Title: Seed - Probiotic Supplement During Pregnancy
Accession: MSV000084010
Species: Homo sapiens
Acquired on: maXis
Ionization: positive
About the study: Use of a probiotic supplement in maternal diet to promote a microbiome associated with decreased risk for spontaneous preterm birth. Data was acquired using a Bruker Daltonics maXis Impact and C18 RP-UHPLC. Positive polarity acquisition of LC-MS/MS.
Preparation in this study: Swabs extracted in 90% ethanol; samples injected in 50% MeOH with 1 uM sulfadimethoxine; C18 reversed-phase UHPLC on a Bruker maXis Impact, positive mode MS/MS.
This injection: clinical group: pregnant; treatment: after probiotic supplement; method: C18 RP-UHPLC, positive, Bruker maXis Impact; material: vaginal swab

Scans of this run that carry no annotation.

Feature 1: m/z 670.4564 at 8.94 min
Mz = [158.9648, 184.8907, 337.1129, 667.0847, 667.3904, 667.4531, 668.4492, 668.5171, 670.4547]
i = [1, 2, 2, 3, 2, 5, 2, 2, 100]

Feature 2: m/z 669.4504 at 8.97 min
Mz = [311.2957, 619.4091, 666.4500, 666.7366, 667.0858, 667.3883, 669.4465]
i = [2, 2, 2, 2, 2, 2, 100]

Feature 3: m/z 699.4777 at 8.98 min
Mz = [387.2512, 438.2950, 617.4643, 618.4637, 697.4593, 699.4766]
i = [2, 3, 9, 3, 2, 100]

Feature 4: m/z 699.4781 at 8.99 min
Mz = [337.1089, 467.3013, 603.6954, 617.4576, 697.4598, 699.4766]
i = [1, 1, 1, 3, 1, 100]

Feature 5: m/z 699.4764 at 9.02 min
Mz = [563.3763, 699.4772]
i = [1, 100]

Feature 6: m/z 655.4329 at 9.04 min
Mz = [337.1049, 338.1057, 632.4343, 632.9366, 652.4363, 653.4365, 655.4308]
i = [4, 3, 14, 6, 3, 2, 100]

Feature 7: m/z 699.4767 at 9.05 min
Mz = [698.4686, 698.9783, 699.2103, 699.4770, 699.8341]
i = [1, 1, 1, 100, 1]

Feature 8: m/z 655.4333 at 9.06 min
Mz = [184.8900, 337.1073, 338.1065, 632.4277, 632.9275, 633.4419, 652.0854, 655.4334]
i = [2, 4, 2, 6, 7, 3, 3, 100]

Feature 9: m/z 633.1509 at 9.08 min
Mz = [223.0649, 224.0647, 225.0642, 268.9962, 281.0515, 286.0173, 355.0721, 357.0696, 358.0637, 633.1506]
i = [1, 1, 1, 1, 1, 1, 1, 3, 1, 100]

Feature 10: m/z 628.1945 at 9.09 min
Mz = [223.0649, 267.0015, 281.0536, 285.0103, 299.0643, 341.0188, 355.0706, 356.0705, 357.0656, 371.1027]
i = [56, 38, 36, 37, 25, 20, 100, 52, 20, 17]

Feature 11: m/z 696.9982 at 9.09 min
Mz = [117.0919, 215.1470, 313.1973, 337.1073, 380.2485, 668.2769, 693.5046, 694.4407]
i = [100, 77, 84, 73, 77, 86, 86, 75]

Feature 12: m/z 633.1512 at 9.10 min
Mz = [207.0327, 223.0670, 359.0696, 633.1501]
i = [3, 3, 2, 100]

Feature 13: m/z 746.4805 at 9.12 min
Mz = [337.1077, 743.5518, 746.4782]
i = [5, 5, 100]

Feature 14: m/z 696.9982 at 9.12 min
Mz = [409.2688, 694.6132]
i = [100, 82]

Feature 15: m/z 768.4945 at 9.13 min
Mz = [149.0979, 284.8135, 766.5167, 768.4921]
i = [5, 5, 7, 100]

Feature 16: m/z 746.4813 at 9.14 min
Mz = [745.5432, 746.4814, 746.9811]
i = [6, 100, 92]

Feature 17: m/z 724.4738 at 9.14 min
Mz = [723.3956, 724.4667]
i = [6, 100]

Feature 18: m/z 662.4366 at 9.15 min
Mz = [135.0027, 658.9280, 659.4290, 659.9335, 662.4436]
i = [6, 11, 10, 9, 100]

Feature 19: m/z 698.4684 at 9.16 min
Mz = [117.0965, 698.4690]
i = [1, 100]

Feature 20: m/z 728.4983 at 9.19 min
Mz = [724.9626, 725.4727, 725.8305, 725.9645, 726.4847, 728.4981]
i = [8, 8, 1, 3, 2, 100]

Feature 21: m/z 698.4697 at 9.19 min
Mz = [80.9481, 337.1040, 467.3095, 698.4666]
i = [4, 4, 3, 100]

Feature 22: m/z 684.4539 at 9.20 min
Mz = [184.8909, 387.2339, 661.4547, 662.4623, 680.9435, 681.4420, 681.9542, 684.4521]
i = [3, 2, 5, 2, 15, 9, 3, 100]

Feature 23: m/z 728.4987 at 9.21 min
Mz = [724.9698, 725.4679, 725.9875, 728.4975]
i = [2, 2, 1, 100]

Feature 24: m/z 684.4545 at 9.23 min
Mz = [661.4523, 661.9539, 662.4405, 680.9417, 681.4445, 681.9435, 684.4537]
i = [5, 3, 2, 12, 6, 2, 100]

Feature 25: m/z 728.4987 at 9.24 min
Mz = [727.4981, 727.9916, 728.4985]
i = [1, 2, 100]

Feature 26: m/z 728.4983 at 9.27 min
Mz = [727.4872, 727.9896, 728.4978]
i = [3, 3, 100]

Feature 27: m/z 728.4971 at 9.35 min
Mz = [337.1083, 563.3712, 725.4908, 725.5775, 725.8340, 726.1658, 726.4755, 726.9833, 728.4967]
i = [1, 1, 1, 1, 3, 2, 1, 2, 100]

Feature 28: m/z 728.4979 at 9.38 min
Mz = [337.1063, 725.1547, 725.5081, 725.8282, 726.1686, 726.4070, 726.4816, 726.8620, 726.9875, 728.4958]
i = [5, 2, 2, 6, 3, 2, 7, 3, 3, 100]

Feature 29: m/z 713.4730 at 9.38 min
Mz = [115.0771, 157.1187, 175.1331, 387.2343, 445.2783, 503.3210, 690.4944, 691.9697, 711.4641, 713.4743]
i = [5, 2, 2, 3, 3, 3, 2, 2, 3, 100]

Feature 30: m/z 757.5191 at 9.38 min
Mz = [184.0724, 284.8132, 365.1326, 757.5184]
i = [1, 1, 1, 100]

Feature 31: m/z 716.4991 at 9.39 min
Mz = [690.9754, 713.4751, 713.9765, 714.4785, 714.9775]
i = [6, 100, 85, 37, 10]

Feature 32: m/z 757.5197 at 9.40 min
Mz = [756.5044, 757.0068, 757.5194, 757.7962, 757.8966]
i = [1, 1, 100, 1, 1]

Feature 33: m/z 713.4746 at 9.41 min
Mz = [284.8123, 365.1345, 387.2258, 690.4717, 690.9703, 691.4703, 713.4736]
i = [2, 1, 1, 4, 5, 2, 100]

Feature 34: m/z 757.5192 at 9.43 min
Mz = [756.5092, 757.0147, 757.5189]
i = [2, 2, 100]

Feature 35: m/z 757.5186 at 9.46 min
Mz = [756.5093, 757.0125, 757.5188]
i = [4, 3, 100]

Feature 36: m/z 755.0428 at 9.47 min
Mz = [186.1243, 365.1504, 389.2520, 447.2921, 506.3525, 621.4227, 679.4728, 752.5053, 752.9772, 753.4689]
i = [64, 52, 84, 100, 60, 76, 59, 90, 89, 84]

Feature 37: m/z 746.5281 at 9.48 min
Mz = [115.0760, 117.0922, 175.1337, 389.2520, 447.2949, 505.3380, 563.3774, 621.4209, 679.4622, 737.5051]
i = [46, 90, 62, 94, 100, 71, 73, 55, 45, 42]

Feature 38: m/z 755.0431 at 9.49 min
Mz = [117.0925, 284.8115, 365.1421, 389.2454, 505.3378, 563.3827, 619.3906, 679.4515, 737.5151, 752.4960]
i = [100, 61, 55, 79, 73, 93, 61, 63, 55, 68]

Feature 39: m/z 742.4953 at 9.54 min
Mz = [115.0765, 117.0917, 313.2024, 387.2362, 445.2755, 447.2935, 503.3248, 621.4288, 737.4992, 742.4971]
i = [25, 10, 7, 10, 10, 10, 9, 8, 11, 100]

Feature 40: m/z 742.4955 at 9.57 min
Mz = [115.0746, 157.1045, 445.2764, 447.2962, 561.3644, 679.4568, 719.5002, 719.9927, 737.5177, 742.4948]
i = [4, 2, 2, 3, 2, 2, 5, 4, 2, 100]

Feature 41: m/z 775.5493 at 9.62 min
Mz = [117.0923, 175.1336, 233.1751, 389.2517, 447.2938, 505.3364, 563.3795, 621.4155, 679.4603, 737.4999]
i = [96, 77, 46, 89, 100, 68, 63, 56, 61, 51]

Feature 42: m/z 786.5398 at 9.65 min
Mz = [785.5303, 786.0328, 786.5397, 786.8283]
i = [4, 5, 100, 1]

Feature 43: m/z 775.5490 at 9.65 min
Mz = [115.0758, 117.0922, 175.1337, 389.2521, 447.2938, 505.3349, 563.3778, 621.4190, 679.4594, 737.5029]
i = [39, 91, 69, 78, 100, 90, 63, 59, 60, 47]

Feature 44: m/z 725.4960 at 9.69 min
Mz = [175.1322, 685.4206, 725.4923]
i = [8, 7, 100]

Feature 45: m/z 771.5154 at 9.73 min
Mz = [117.0916, 175.1341, 389.2525, 447.2945, 503.3257, 505.3381, 563.3759, 621.4156, 679.4659, 771.5166]
i = [13, 9, 10, 17, 7, 14, 12, 10, 9, 100]

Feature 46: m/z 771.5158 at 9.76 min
Mz = [115.0775, 117.0928, 175.1314, 331.2103, 389.2508, 447.2911, 505.3351, 563.3722, 621.4235, 771.5170]
i = [3, 5, 3, 3, 4, 6, 5, 4, 3, 100]

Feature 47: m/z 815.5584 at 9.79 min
Mz = [157.1040, 184.0740, 337.1040, 447.2891, 812.5289, 815.5604]
i = [1, 1, 1, 1, 1, 100]

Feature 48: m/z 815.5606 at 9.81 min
Mz = [814.5510, 815.0497, 815.4263, 815.5601, 815.6636, 815.7625]
i = [5, 3, 1, 100, 1, 1]

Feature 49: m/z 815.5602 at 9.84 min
Mz = [814.5544, 815.0549, 815.5604, 815.7181]
i = [6, 5, 100, 1]

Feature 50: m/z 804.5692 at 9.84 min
Mz = [117.0924, 175.1336, 233.1754, 389.2526, 447.2949, 505.3356, 563.3778, 621.4188, 679.4617, 737.5037]
i = [79, 56, 43, 78, 100, 89, 75, 65, 82, 70]

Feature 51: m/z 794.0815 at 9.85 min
Mz = [87.0450, 108.0869, 115.0761, 117.0922, 157.1230, 159.1397, 166.1285, 175.1327, 233.1754, 367.2741]
i = [29, 55, 44, 100, 67, 28, 19, 79, 24, 19]

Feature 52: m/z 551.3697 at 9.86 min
Mz = [119.9581, 174.0725, 203.0925, 247.0513, 249.0600, 551.3699]
i = [3, 4, 3, 6, 4, 100]

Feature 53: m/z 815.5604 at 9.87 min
Mz = [814.5531, 815.0547, 815.5601]
i = [7, 7, 100]

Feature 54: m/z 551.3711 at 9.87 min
Mz = [174.0728, 175.0723, 203.1031, 204.0888, 247.0527, 551.3703]
i = [2, 4, 2, 2, 4, 100]

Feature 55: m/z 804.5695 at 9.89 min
Mz = [117.0917, 175.1337, 186.1250, 389.2519, 447.2934, 505.3360, 563.3776, 621.4179, 679.4622, 737.5052]
i = [86, 65, 44, 97, 100, 85, 91, 82, 66, 57]

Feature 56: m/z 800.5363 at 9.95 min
Mz = [117.0915, 186.1252, 389.2527, 447.2942, 505.3363, 563.3772, 621.4188, 679.4587, 737.5073, 800.5370]
i = [11, 5, 12, 13, 12, 10, 8, 11, 9, 100]

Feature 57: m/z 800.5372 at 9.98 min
Mz = [117.0900, 175.1349, 389.2466, 447.2954, 505.3384, 563.3812, 621.4195, 679.4704, 737.5065, 800.5356]
i = [6, 4, 5, 6, 7, 4, 5, 4, 4, 100]

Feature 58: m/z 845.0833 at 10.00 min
Mz = [342.7771, 505.3333, 841.5804, 841.9129, 842.2471, 842.5767, 843.2508, 843.5702, 845.0829]
i = [1, 1, 3, 4, 3, 2, 1, 7, 100]

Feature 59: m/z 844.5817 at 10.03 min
Mz = [841.5763, 841.9176, 842.2476, 842.5829, 844.5810]
i = [2, 1, 1, 1, 100]

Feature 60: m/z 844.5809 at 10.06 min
Mz = [841.5779, 841.9189, 842.2506, 844.5815]
i = [1, 1, 1, 100]
